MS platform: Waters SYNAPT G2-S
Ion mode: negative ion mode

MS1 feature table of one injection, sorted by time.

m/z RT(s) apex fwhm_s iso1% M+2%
485.156 258 7.2e4 15 - -
187.096 258 5.2e4 12 10 -
209.077 258 2.6e4 12 - -
259.024 258 2.0e4 12 - -
507.137 258 1.6e4 15 - -
125.096 258 1.0e4 12 - -
411.121 258 4.1e3 15 20 -
277.063 258 3.8e3 12 - -
385.141 258 2.8e3 40 - -
179.070 258 2.2e3 15 - -
411.194 262 3.5e3 28 - -
433.198 262 2.7e3 16 20 -
445.180 262 1.8e3 12 - -
396.104 262 1.8e3 36 - -
449.193 265 3.5e3 37 - -
455.182 265 2.2e3 20 - -
153.091 265 1.9e3 23 - -
219.062 265 1.6e3 20 - -
269.147 270 2.7e5 13 12 1
495.213 270 7.7e4 13 - -
489.130 270 1.8e4 17 - -
337.133 270 1.5e4 17 - -
243.121 270 5.1e3 20 - -
145.061 270 4.8e3 17 - -
511.111 270 3.0e3 25 - -
265.102 270 2.6e3 25 - -
345.150 273 3.5e6 12 15 -
691.301 273 7.0e5 20 30 -
713.283 273 3.9e5 12 - -
413.135 273 6.8e4 12 17 6
361.144 273 8.2e3 25 19 -
385.179 273 4.7e3 21 16 -
285.130 273 3.8e3 28 - -
429.103 273 3.8e3 12 - -
405.169 278 5.3e4 21 16 4
347.164 278 3.1e4 17 - -
137.024 278 1.4e4 12 - -
427.150 278 9.1e3 17 - -
267.118 278 8.7e3 28 - -
485.156 278 7.9e3 12 - -
445.199 278 5.2e3 17 22 -
227.127 278 4.4e3 17 - -
231.031 278 3.0e3 12 - -
201.021 282 6.0e3 17 - -
425.137 282 3.5e3 17 - -
383.127 282 1.9e3 20 - -
319.186 286 2.8e4 20 - -
269.136 286 5.6e3 15 - -
217.015 286 2.8e3 12 - -
363.159 286 2.1e3 15 - -
273.166 286 1.7e3 20 - -
345.150 290 9.6e5 12 14 -
413.135 290 8.5e4 12 16 -
481.120 290 1.1e4 12 - -
549.105 290 5.5e3 15 - -
444.063 290 4.2e3 20 - -
429.102 290 3.9e3 15 - -
383.163 290 3.0e3 15 - -
403.105 290 2.9e3 28 - -
617.090 290 2.7e3 20 - -
429.186 290 2.5e3 20 - -
490.067 290 2.3e3 12 24 -
433.105 290 2.0e3 28 - -
367.130 290 1.9e3 25 - -
565.076 290 1.7e3 25 - -
521.176 290 1.6e3 12 - -
475.104 290 1.6e3 33 - -
389.084 293 2.6e4 12 - -
513.222 293 4.2e3 23 - -
543.267 298 5.2e3 20 - -
329.064 298 3.3e3 12 - -
355.096 302 4.4e3 12 - -
174.954 302 4.0e3 98 - -
398.120 302 3.2e3 12 22 -
377.077 302 3.0e3 16 - -
179.070 302 2.8e3 28 - -
145.930 302 2.4e3 105 14 -
283.114 302 1.7e3 28 - -
425.173 306 1.1e4 16 - -
229.015 306 2.9e3 13 - -
493.158 306 2.2e3 21 - -
185.116 306 2.2e3 16 - -
263.001 306 1.6e3 20 - -
477.093 310 3.8e5 12 19 4
345.149 310 1.1e5 13 15 -
499.074 310 8.2e4 20 22 4
243.121 310 2.8e4 16 - -
450.167 310 1.9e4 13 - -
567.059 310 1.2e4 20 26 -
413.134 310 1.1e4 13 - -
265.102 310 1.1e4 16 - -
455.146 310 7.9e3 16 - -
301.067 310 6.9e3 25 - -
635.046 310 4.7e3 20 - -
576.007 310 3.6e3 20 - -
577.013 310 3.0e3 25 - -
515.048 310 2.9e3 20 - -
703.030 310 2.1e3 20 - -
360.233 310 2.1e3 15 - -
347.165 315 4.9e3 23 - -
263.125 315 2.8e3 23 - -
413.209 315 1.7e3 16 - -
447.214 318 2.2e3 16 22 -
130.965 318 1.8e3 98 - -
437.100 322 7.2e3 16 - -
273.167 326 4.0e3 16 14 -
405.169 326 3.9e3 13 - -
248.957 326 2.0e3 65 - -
239.900 326 1.9e3 158 - -
355.097 330 1.0e4 23 19 -
199.096 330 9.9e3 12 - -
409.179 330 7.6e3 28 - -
221.077 330 6.9e3 16 10 -
383.164 330 4.1e3 16 - -
274.108 330 2.2e3 12 - -
473.136 335 4.6e4 13 24 5
495.117 335 1.1e4 13 - -
445.181 335 5.6e3 13 - -
439.152 338 2.5e5 13 19 -
461.134 338 5.2e4 13 - -
243.030 343 8.8e4 12 - -
377.175 343 7.8e3 15 - -
163.075 343 2.8e3 12 - -
155.106 343 2.5e3 33 - -
383.164 346 6.7e3 20 26 -
400.135 346 5.5e3 20 - -
401.138 346 3.2e3 25 24 -
511.243 346 2.7e3 12 - -
385.105 346 2.0e3 28 - -
229.015 346 1.8e3 12 - -
347.165 350 5.6e4 15 - -
415.150 350 8.0e3 24 - -
473.229 350 2.9e3 37 - -
283.114 354 4.2e4 20 - -
243.121 354 6.7e3 13 - -
265.102 354 2.5e3 32 - -
314.139 354 2.4e3 20 - -
199.096 358 5.8e4 17 - -
449.193 358 7.4e3 20 21 -
385.179 358 6.5e3 24 18 -
413.136 358 4.0e3 37 - -
409.141 358 3.4e3 25 - -
479.180 358 2.8e3 32 - -
538.225 358 2.5e3 32 - -
471.175 358 2.0e3 20 - -
259.152 358 2.0e3 20 - -
403.152 358 1.7e3 32 - -
461.193 358 1.7e3 17 - -
541.253 363 1.9e5 17 25 6
445.199 363 3.3e4 17 24 -
609.238 363 1.8e4 17 28 -
427.152 363 1.7e4 25 - -
387.159 363 1.7e4 21 17 -
183.101 363 1.6e4 21 - -
439.152 363 1.4e4 17 18 -
495.213 363 9.7e3 12 - -
281.099 363 5.4e3 25 - -
449.134 363 4.2e3 32 - -
361.144 363 2.5e3 24 - -
269.172 363 2.4e3 28 - -
507.137 363 2.1e3 12 - -
237.110 363 1.7e3 21 - -
453.167 366 4.3e4 17 24 -
345.149 366 2.9e4 28 - -
548.295 366 5.8e3 29 23 -
475.207 366 3.6e3 20 - -
385.143 366 2.7e3 40 22 -
499.206 366 2.2e3 32 - -
407.185 366 1.6e3 40 - -
167.106 371 7.5e4 15 - -
383.146 371 2.8e4 12 - -
201.111 371 2.7e4 20 - -
431.184 371 1.1e4 15 25 -
223.093 371 8.2e3 15 - -
537.222 371 7.7e3 20 - -
477.224 371 7.4e3 24 - -
497.229 371 6.5e3 25 - -
381.131 371 3.4e3 29 - -
387.195 371 3.4e3 20 - -
377.175 371 3.4e3 15 - -
355.099 371 3.3e3 20 - -
363.160 371 3.0e3 28 - -
246.072 371 2.7e3 32 32 -
139.112 371 1.9e3 20 - -
462.167 375 4.6e4 25 24 -
459.144 375 2.1e4 29 - -
253.141 375 3.5e3 17 - -
411.157 375 3.3e3 25 - -
459.178 375 2.8e3 37 - -
447.215 375 2.7e3 25 28 -
267.120 375 1.7e3 29 - -
433.199 378 1.8e5 12 18 -
213.111 378 8.7e4 12 - -
525.259 378 7.1e4 12 26 -
259.025 378 5.9e4 15 - -
455.181 378 2.8e4 12 21 -
235.093 378 2.1e4 15 - -
431.220 378 2.0e4 24 - -
385.162 378 1.2e4 37 - -
593.244 378 8.0e3 29 - -
